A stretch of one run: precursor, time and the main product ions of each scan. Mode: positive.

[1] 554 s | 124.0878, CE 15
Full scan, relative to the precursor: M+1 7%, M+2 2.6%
- main peaks, 25-100%: 100.0556, 106.0481, 106.9007, 110.0252, 110.0508, 118.8965, 124.0865
- other peaks, 0-25%: 103.9872, 109.0352, 111.0869, 113.0968, 117.9177

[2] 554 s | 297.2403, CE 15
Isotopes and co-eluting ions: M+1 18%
- main peaks, 25-100%: 297.2395
- other peaks, 0-25%: 104.8877, 105.0802, 106.0638, 108.1014, 126.0462, 135.0903, 145.0760, 156.0567, 162.0896, 177.1258, 179.1094, 182.1523, 187.1983, 200.7878, 215.8869, 231.1729, 272.2020, 281.0617, 281.6942, 282.1602, 283.7296

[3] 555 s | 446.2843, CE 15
- main peaks, 25-100%: 174.0563, 182.8972, 184.8898, 185.0575, 185.8872, 199.1100, 213.2474, 227.1446, 236.9500, 241.1272, 254.2795, 278.7837, 282.8691, 345.0532, 369.2964, 372.2416, 373.7706, 384.7981, 385.1807, 431.3334
- other peaks, 0-25%: 193.9922, 311.0472

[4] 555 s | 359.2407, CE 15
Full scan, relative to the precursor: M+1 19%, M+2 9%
- main peaks, 25-100%: 359.2396
- other peaks, 0-25%: 115.0378, 139.9216, 184.8896, 186.9083, 214.9786, 217.0508, 218.0270, 233.0809, 240.0273, 240.2706, 246.0972, 256.8495, 258.3171, 273.0208, 313.1302, 313.1962, 329.1116, 342.2006, 342.2796

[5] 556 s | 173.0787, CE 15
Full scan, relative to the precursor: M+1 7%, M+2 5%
- main peaks, 25-100%: 132.0541, 144.0806, 152.0603, 158.0995, 160.0898, 162.0897

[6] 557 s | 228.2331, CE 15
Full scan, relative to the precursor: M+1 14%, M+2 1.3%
- main peaks, 25-100%: 117.1381, 122.0420, 123.1085, 124.9103, 131.8483, 132.0220, 134.8211, 135.9860, 148.0197, 151.0394, 151.8609, 155.8650, 163.8071, 172.2084, 184.0037, 185.2123, 194.1695, 196.8435, 205.0672, 212.0946, 214.2517, 225.8344

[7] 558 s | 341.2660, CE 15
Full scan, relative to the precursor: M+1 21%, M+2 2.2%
- main peaks, 25-100%: 341.2661
- other peaks, 0-25%: 108.0705, 142.1601, 145.0234, 172.1123, 180.0130, 184.1903, 185.8911, 221.1716, 235.1055, 239.1270, 239.8156, 241.2366, 242.1537, 276.9056, 278.9132, 299.2042, 302.0768, 303.8069, 315.1360, 324.1592, 327.2587

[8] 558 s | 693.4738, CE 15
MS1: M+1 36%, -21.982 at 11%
- main peaks, 25-100%: 693.4723
- other peaks, 0-25%: 247.8488, 249.1103, 268.7870, 292.9391, 311.2872, 322.2474, 462.8607, 470.7132, 503.9752, 517.2542, 521.7943, 526.2020, 541.3173, 544.7241, 546.5418, 570.8873, 575.6470, 592.0928, 637.2652, 675.1873, 675.5906

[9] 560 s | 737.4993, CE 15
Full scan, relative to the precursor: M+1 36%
- main peaks, 25-100%: 144.9261, 402.7905, 453.3552, 520.7249, 673.9387, 737.4924
- other peaks, 0-25%: 216.9248, 248.9373, 331.8675, 332.0339, 352.8157, 382.2566, 404.8122, 407.0498, 420.7119, 422.7630, 493.4805, 541.1241, 541.2145, 560.7036, 578.6842, 692.4354

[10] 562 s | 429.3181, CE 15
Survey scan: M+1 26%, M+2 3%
- main peaks, 25-100%: 429.3184
- other peaks, 0-25%: 293.8838, 311.2927

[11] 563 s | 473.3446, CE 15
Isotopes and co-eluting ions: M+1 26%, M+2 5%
- main peaks, 25-100%: 473.3445
- other peaks, 0-25%: 141.8822, 154.9686, 158.9662, 243.7697, 252.9643, 255.2353, 300.6842, 305.3536, 315.1399, 320.0112, 340.1843, 414.9489, 419.1861, 427.3108, 430.4552, 435.4572, 437.0733, 439.0659, 439.2373, 449.2193, 452.9519

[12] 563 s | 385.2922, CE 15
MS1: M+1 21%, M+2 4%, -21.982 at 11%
- main peaks, 25-100%: 385.2927
- other peaks, 0-25%: 167.0418, 181.8295, 217.1019, 247.1051, 329.0302, 339.7126, 369.0117

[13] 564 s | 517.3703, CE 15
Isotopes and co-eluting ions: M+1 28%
- main peaks, 25-100%: 371.2742, 447.5252, 517.3679
- other peaks, 0-25%: 138.0966, 177.0474, 184.8416, 195.1720, 199.0067, 202.8432, 221.0028, 227.9381, 245.1516, 312.0221, 326.8182, 345.2219, 346.7949, 362.7638, 421.3263, 444.9304, 474.2079, 474.3761, 490.8483

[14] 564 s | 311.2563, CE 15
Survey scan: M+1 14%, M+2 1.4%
- main peaks, 25-100%: 130.0651, 137.0460, 137.0503, 156.0974, 172.0866, 184.8910, 206.9947, 213.0061, 229.0773, 249.1024, 255.1201, 255.1581, 295.1111, 311.2543

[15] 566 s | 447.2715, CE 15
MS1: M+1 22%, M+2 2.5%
- main peaks, 25-100%: 447.2712
- other peaks, 0-25%: 111.0445, 112.8609, 149.0254, 177.1374, 179.0888, 184.8930, 194.9588, 261.9903, 293.1351, 315.1422, 321.1339, 344.8845, 344.8926, 354.2952, 362.8157, 393.1264, 393.4070, 420.8465, 429.3494, 435.1427, 435.4391

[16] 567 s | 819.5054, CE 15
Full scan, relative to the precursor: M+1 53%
- main peaks, 25-100%: 203.0643, 359.2967, 378.4436, 819.4960, 819.5121
- other peaks, 0-25%: 106.9510, 179.0062, 200.0237, 232.8111, 233.0593, 256.2365, 257.2364, 370.0802, 424.9952, 467.8203, 482.1644, 516.7593, 547.2870, 575.7031, 665.8779, 709.5597, 810.3568

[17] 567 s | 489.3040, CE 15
- main peaks, 25-100%: 101.0589, 134.9999, 161.0184, 163.1143, 182.1581, 184.8905, 216.8368, 220.8368, 231.0302, 242.7896, 247.8042, 291.1877, 304.8074, 304.8523, 327.9305, 333.1563, 351.2445, 404.1996, 424.9797, 435.3332, 443.2788, 454.2610

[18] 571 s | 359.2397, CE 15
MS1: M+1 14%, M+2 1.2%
- main peaks, 25-100%: 359.2402
- other peaks, 0-25%: 151.0622, 157.0964, 158.8102, 161.0185, 170.9074, 184.8878, 184.9820, 247.1576, 251.0957, 256.2194, 266.1420, 274.9471, 275.1059, 280.9047, 290.0934, 303.2556, 313.2018, 315.1443, 317.2134, 319.0493, 350.1026

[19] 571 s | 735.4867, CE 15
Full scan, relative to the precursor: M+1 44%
- main peaks, 25-100%: 256.7896, 433.6925, 522.3382, 735.4873
- other peaks, 0-25%: 158.9663, 161.1726, 232.8113, 244.9193, 270.9048, 335.7447, 353.2439, 435.0687, 494.2714, 518.1732, 519.9470, 525.2350, 531.9490, 560.4716, 581.2964, 675.7556, 689.3792, 689.4239

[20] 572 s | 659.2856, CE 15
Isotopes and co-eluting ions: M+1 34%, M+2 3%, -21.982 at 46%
- main peaks, 25-100%: 125.0031, 144.9277, 174.9352, 224.2115, 224.8763, 252.8797, 255.0521, 278.2793, 302.2149, 366.8024, 377.7237, 388.7791, 395.2222, 399.1335, 406.4584, 421.1366, 478.7993, 547.1877, 558.6586, 571.1536, 596.2492, 659.2851

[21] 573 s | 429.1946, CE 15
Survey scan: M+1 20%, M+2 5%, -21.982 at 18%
- main peaks, 25-100%: 135.0804, 140.0693, 145.0970, 146.0200, 158.0308, 158.9643, 158.9685, 171.0846, 197.8536, 226.9522, 227.0251, 256.0609, 267.8311, 311.2981, 318.2801, 325.2006, 325.3268, 327.2345, 351.2168, 365.7405, 371.2780, 398.8759

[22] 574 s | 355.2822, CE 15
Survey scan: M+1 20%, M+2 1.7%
- main peaks, 25-100%: 355.2814
- other peaks, 0-25%: 112.9865, 115.0655, 116.0141, 125.8466, 126.8417, 133.0535, 135.9797, 136.9920, 149.1050, 156.8085, 169.9910, 180.2090, 208.8365, 222.1773, 230.2179, 267.8491, 271.9818, 299.3537, 313.6796, 328.1604, 344.2071

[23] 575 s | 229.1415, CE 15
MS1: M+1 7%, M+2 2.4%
- main peaks, 25-100%: 120.9739, 121.0766, 144.0833, 145.0871, 145.0913, 158.0989, 170.0969, 173.0987, 174.2234, 184.1135, 188.1173, 189.1136, 201.0485, 212.0946, 213.0621, 215.0259, 216.0853

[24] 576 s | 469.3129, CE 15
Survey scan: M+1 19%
- main peaks, 25-100%: 200.8616, 218.0757, 285.1295, 318.2036, 434.9103, 469.3111
- other peaks, 0-25%: 128.9546, 139.9185, 161.9927, 218.0901, 219.8315, 231.0016, 289.0262, 296.0667, 331.1236, 356.7225, 373.2221, 389.1006, 406.2727, 429.2020, 432.7529, 433.2438

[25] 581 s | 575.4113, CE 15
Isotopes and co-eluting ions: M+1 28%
- main peaks, 25-100%: 166.0874, 184.8918, 256.8045, 310.3117, 311.2960, 321.1708, 324.8934, 334.9562, 338.8393, 359.2198, 364.8172, 375.0608, 376.7707, 394.8612, 406.1501, 426.0888, 446.5478, 464.8441, 479.0118, 495.2909, 508.0183, 575.4149

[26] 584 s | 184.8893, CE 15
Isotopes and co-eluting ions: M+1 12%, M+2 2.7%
- main peaks, 25-100%: 101.9560, 131.9266, 142.0646, 145.0760, 147.0732

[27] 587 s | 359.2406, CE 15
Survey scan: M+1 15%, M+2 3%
- main peaks, 25-100%: 359.2411
- other peaks, 0-25%: 112.8959, 184.8917, 185.8923, 187.0579, 190.1620, 224.0352, 232.2021, 251.7677, 270.1385, 274.2537, 283.1522, 286.0948, 299.6866, 305.1630, 305.7753, 307.8431, 308.2244, 313.1906, 313.1980, 314.3464, 345.7271

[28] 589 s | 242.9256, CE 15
- main peaks, 25-100%: 103.0288, 107.0564, 108.9484, 117.0482, 119.9770, 121.0856, 130.0669, 135.0699, 137.0922, 142.0801, 145.0882, 157.0911, 171.1073, 173.1072, 188.0949, 199.1343, 201.1379, 202.1229, 217.1734

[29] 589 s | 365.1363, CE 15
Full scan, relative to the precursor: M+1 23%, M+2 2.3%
- main peaks, 25-100%: 128.9321, 137.9952, 149.1316, 162.1008, 165.8741, 200.8619, 215.1033, 221.1133, 229.0628, 237.0718, 248.0243, 251.0866, 253.1063, 289.2713, 306.1753, 325.2729, 329.8281, 331.2983, 337.1998, 365.1354, 365.1415
- other peaks, 0-25%: 203.0533

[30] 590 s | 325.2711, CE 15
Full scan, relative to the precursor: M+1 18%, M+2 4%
- main peaks, 25-100%: 107.0883, 325.2698
- other peaks, 0-25%: 107.0610, 112.8935, 122.0731, 122.9963, 140.1394, 157.1390, 170.8644, 176.8583, 180.8840, 182.2188, 183.8185, 197.9057, 197.9356, 201.1030, 215.1290, 266.9991, 268.1995, 268.7726, 283.7579, 297.3108

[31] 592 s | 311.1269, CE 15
- main peaks, 25-100%: 139.0542, 159.0792, 159.0863, 161.0996, 163.1459, 168.8945, 172.0663, 180.0794, 185.8938, 192.0757, 193.0701, 200.0366, 200.8690, 206.1299, 206.1927, 207.0639, 218.2474, 227.0853, 229.1453, 269.0284, 290.7795, 295.1588

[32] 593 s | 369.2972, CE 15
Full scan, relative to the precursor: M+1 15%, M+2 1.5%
- main peaks, 25-100%: 369.2984
- other peaks, 0-25%: 131.0840, 143.0509, 184.8907, 186.9202, 191.1454, 192.0598, 215.0586, 215.0936, 216.8410, 226.9094, 235.8251, 255.2309, 268.1781, 271.2699, 285.2569, 311.1244, 311.1765, 312.7360, 315.1938, 329.2438, 339.6563

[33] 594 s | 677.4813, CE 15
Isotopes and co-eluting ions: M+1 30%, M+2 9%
- main peaks, 25-100%: 677.4789
- other peaks, 0-25%: 163.9744, 223.1367, 361.1020, 371.4602, 412.9689, 471.0800, 475.6670, 481.5211, 484.5833, 487.7122, 496.8224, 503.3103, 529.7568, 536.2820, 549.5349, 563.1799, 586.1523, 633.0921, 635.5485, 648.2700, 659.3802

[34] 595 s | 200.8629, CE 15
- main peaks, 25-100%: 106.0458, 118.0657, 131.0638, 135.0918, 146.0543, 147.0833, 147.0915, 159.0894, 162.0855, 170.1068, 184.1131

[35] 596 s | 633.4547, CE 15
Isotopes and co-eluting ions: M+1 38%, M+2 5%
- main peaks, 25-100%: 226.9516, 633.4498
- other peaks, 0-25%: 156.0941, 158.9657, 171.0217, 191.0795, 230.8167, 252.0208, 266.1062, 275.8810, 339.1089, 358.8945, 363.3072, 371.0205, 374.1192, 387.9649, 402.7306, 409.1497, 454.0771, 459.9407, 537.4499, 617.8303

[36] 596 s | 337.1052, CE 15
- main peaks, 25-100%: 146.0666, 159.9658, 161.0211, 167.2089, 185.8901, 196.2115, 197.1722, 199.9603, 200.8590, 212.1041, 234.0863, 240.1069, 248.1804, 261.2581, 281.1837, 297.1073, 308.0663

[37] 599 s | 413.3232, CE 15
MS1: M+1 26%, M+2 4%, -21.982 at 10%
- main peaks, 25-100%: 413.3232
- other peaks, 0-25%: 107.9683, 145.8386, 158.0001, 176.2000, 182.1339, 242.0984, 261.1331, 262.9479, 267.7188, 297.2811, 298.2564, 305.0922, 307.0592, 309.2259, 329.1920, 337.2098, 358.2817, 371.2998, 375.7769, 377.6866, 386.8545

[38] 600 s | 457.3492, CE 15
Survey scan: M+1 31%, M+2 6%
- main peaks, 25-100%: 457.3471
- other peaks, 0-25%: 102.0245, 128.9558, 139.1026, 165.1633, 168.9855, 170.9675, 184.8875, 184.8938, 215.1290, 269.1794, 293.0677, 305.8632, 306.0987, 311.2980, 336.8106, 338.0984, 342.8053, 403.2093, 412.3216, 440.2042, 443.7093

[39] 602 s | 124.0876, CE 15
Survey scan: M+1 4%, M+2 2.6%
- main peaks, 25-100%: 100.9178, 108.0675, 114.0112, 114.9978, 116.8671, 116.9163, 118.9713, 121.9336, 124.0839, 124.0883
- other peaks, 0-25%: 107.9433

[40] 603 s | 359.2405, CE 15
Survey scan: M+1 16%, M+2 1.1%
- main peaks, 25-100%: 359.2362, 359.2443
- other peaks, 0-25%: 103.9349, 120.0818, 140.9332, 144.8405, 156.0914, 164.9328, 171.0874, 179.0858, 224.0347, 236.9674, 274.0817, 274.2535, 281.7671, 284.7836, 287.1379, 291.1237, 314.6768, 317.2607, 327.8398, 342.3185

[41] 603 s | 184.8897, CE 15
- main peaks, 25-100%: 101.9604, 124.1128, 131.0437, 144.0852, 146.0941, 168.0818, 173.0598, 176.8380

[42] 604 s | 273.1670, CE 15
- main peaks, 25-100%: 273.1686
- other peaks, 0-25%: 128.0212, 144.0774, 145.9697, 147.1186, 161.9933, 173.0713, 173.1230, 174.1283, 176.0945, 180.0791, 180.0842, 198.0872, 200.8620, 202.0780, 210.0911, 216.1701, 230.1356, 230.1911, 232.1239, 232.1701, 235.1441

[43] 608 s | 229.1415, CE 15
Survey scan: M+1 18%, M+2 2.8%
- main peaks, 25-100%: 101.9635, 105.0689, 118.0648, 119.0650, 122.0918, 132.0830, 133.0908, 134.1013, 143.0745, 144.0859, 150.0657, 164.8588, 171.0724, 174.1281, 175.0956, 176.1203, 180.0885, 188.0799, 188.1432, 201.0796, 215.1544, 229.1420

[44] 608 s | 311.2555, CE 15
- main peaks, 25-100%: 145.1023, 149.0241, 154.9032, 170.1104, 173.0699, 176.0367, 177.1212, 231.1464, 251.1269, 267.0125, 272.1510, 297.2051, 311.2564
- other peaks, 0-25%: 171.1040, 184.8950, 230.1447, 304.0678

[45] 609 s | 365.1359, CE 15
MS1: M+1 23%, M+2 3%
- main peaks, 25-100%: 109.1032, 140.9721, 141.0250, 147.0808, 148.0925, 152.9996, 164.0775, 175.0276, 184.8858, 184.9791, 185.1200, 198.9968, 221.0888, 225.0314, 231.0977, 265.1711, 306.2770, 307.1537, 308.2207, 327.9652, 338.9036, 365.1308

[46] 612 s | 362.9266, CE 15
- main peaks, 25-100%: 147.0773, 149.8071, 169.0268, 228.0418, 229.0809, 234.1833, 265.1538, 271.0460, 295.1289, 304.1363, 304.8516, 322.1101, 345.7820, 347.0797

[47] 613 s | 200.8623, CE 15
- main peaks, 25-100%: 102.9715, 116.0487, 117.0595, 118.0529, 118.0655, 119.0595, 133.0756, 144.0865, 146.0596, 159.0554, 160.1035, 161.0964, 162.1039, 170.0709, 176.0918, 184.1191, 185.0798, 185.1169, 188.1023

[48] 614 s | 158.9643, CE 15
- main peaks, 25-100%: 100.9391, 116.0611, 121.0920, 131.1610, 132.0792, 134.0609, 138.1048, 143.0727, 144.0753, 144.0826, 145.0803, 146.0674, 157.0887

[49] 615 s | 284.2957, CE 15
- main peaks, 25-100%: 107.0700, 120.8933, 132.0792, 144.0958, 147.1007, 150.1046, 160.0796, 160.1201, 175.1274, 182.8940, 184.8891, 188.0483, 201.1317, 227.1400, 227.1993, 241.2323, 243.1608, 252.1326, 284.2924
- other peaks, 0-25%: 119.0742, 153.0050, 226.1430

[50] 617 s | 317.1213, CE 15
- main peaks, 25-100%: 132.0841, 161.0968, 179.1531, 184.8899, 205.0967, 263.1283, 317.1219
- other peaks, 0-25%: 170.1104, 178.9659, 184.8062, 275.8703, 278.1385, 279.3141, 283.0976, 302.1083

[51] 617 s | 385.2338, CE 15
- main peaks, 25-100%: 106.9532, 154.1262, 174.0906, 184.8884, 209.1369, 212.1167, 222.0930, 243.1199, 252.8775, 269.2469, 324.1608, 325.2532, 343.1292, 369.1248, 371.0599
- other peaks, 0-25%: 153.8212, 252.1250, 327.2190

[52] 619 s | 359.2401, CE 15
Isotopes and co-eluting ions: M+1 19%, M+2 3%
- main peaks, 25-100%: 359.2394
- other peaks, 0-25%: 137.0966, 152.0711, 158.9635, 161.9700, 163.1962, 172.0671, 175.1891, 208.2450, 212.1069, 218.2638, 247.0322, 248.1440, 264.2725, 264.7680, 292.9405, 306.1402, 307.2308, 316.2629, 337.3885, 349.3731, 353.0846

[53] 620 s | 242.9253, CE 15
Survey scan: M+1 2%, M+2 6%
- main peaks, 25-100%: 117.0576, 119.0882, 124.0908, 133.0648, 142.0515, 142.0789, 143.0573, 146.0966, 159.0629, 159.0889, 160.0773, 160.1001, 160.1173, 170.0871, 178.1307, 184.1102, 187.0995, 199.1151, 210.0497, 210.1321, 227.1021, 228.0533

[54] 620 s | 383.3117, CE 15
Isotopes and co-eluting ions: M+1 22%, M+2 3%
- main peaks, 25-100%: 184.8939, 193.1019, 264.2697, 282.8875, 343.1328, 343.2248, 383.3164
- other peaks, 0-25%: 202.8626, 216.8348, 217.1854, 218.1189, 228.1153, 303.2263, 305.2164, 343.1255, 345.1935, 368.0290

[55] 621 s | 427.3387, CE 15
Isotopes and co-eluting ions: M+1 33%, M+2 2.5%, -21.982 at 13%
- main peaks, 25-100%: 158.9664, 311.2963, 312.2069, 345.1361, 427.3349
- other peaks, 0-25%: 142.9380, 150.9763, 151.0379, 154.9566, 158.0307, 163.0022, 184.8903, 191.1603, 219.1133, 307.2201, 309.2758, 311.2240, 331.2107, 339.2713, 346.2048, 353.1524, 412.2450

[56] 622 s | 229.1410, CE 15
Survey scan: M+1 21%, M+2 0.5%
- main peaks, 25-100%: 101.0423, 111.9920, 112.8888, 131.0726, 141.0698, 142.0806, 145.0780, 148.0850, 151.0860, 157.0650, 157.8143, 158.1186, 163.1003, 168.2169, 173.1091, 186.1000, 187.8235, 188.1922, 206.8387, 213.1096, 220.1409, 225.9689

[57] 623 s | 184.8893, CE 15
- main peaks, 25-100%: 106.0681, 142.0670, 145.0779, 156.0805, 157.0596, 157.0869
- other peaks, 0-25%: 100.9597, 143.0536, 154.0625, 157.0727, 168.0521, 169.0779, 171.0924, 173.8974, 182.8817

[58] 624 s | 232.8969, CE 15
- main peaks, 25-100%: 109.0775, 120.0776, 134.0953, 135.0799, 135.0952, 146.0986, 166.0311, 174.1291, 184.1014, 188.0964, 189.0778, 190.0992, 190.1100, 192.1525, 195.0704, 218.1270
- other peaks, 0-25%: 124.0890, 130.0674, 162.0910, 191.0695, 205.0885, 221.0908

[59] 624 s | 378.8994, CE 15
- main peaks, 25-100%: 121.0760, 184.8850, 185.8908, 197.1977, 222.9056, 243.1742, 281.0414, 282.2174, 321.2009, 322.8596, 338.3783, 342.1382

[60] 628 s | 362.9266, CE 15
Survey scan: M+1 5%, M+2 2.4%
- main peaks, 25-100%: 163.0998, 182.8916, 206.9984, 207.0988, 228.9254, 246.2308, 264.1418, 265.2176, 284.1312, 284.8205, 292.7104, 296.9385, 317.8213, 322.1519, 340.3551, 347.3851
- other peaks, 0-25%: 193.0185, 293.1187

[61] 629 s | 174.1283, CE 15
- main peaks, 25-100%: 108.0698, 122.0832, 136.0241, 141.0467, 144.0811, 145.0770, 148.1133, 150.1045, 151.0997, 159.1002

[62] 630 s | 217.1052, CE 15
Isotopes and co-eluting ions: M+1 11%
- main peaks, 25-100%: 108.0469, 108.9684, 109.0077, 118.0263, 121.9818, 128.0638, 131.0760, 136.1127, 145.0786, 147.0623, 149.0781, 149.8149, 157.0868, 162.0995, 172.0901, 176.0949, 183.2157, 184.1125, 188.8526, 191.1178, 195.9991, 201.0480

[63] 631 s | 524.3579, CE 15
- main peaks, 25-100%: 524.3589
- other peaks, 0-25%: 135.0039, 139.9274, 151.1886, 184.8879, 201.8887, 215.8387, 249.0676, 253.8804, 283.2661, 323.0484, 349.1837, 405.3136, 407.2740, 413.2061, 425.2891, 433.4703, 448.4410, 473.2769, 497.5355, 507.3363, 513.2540

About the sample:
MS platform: Waters SYNAPT G2-S
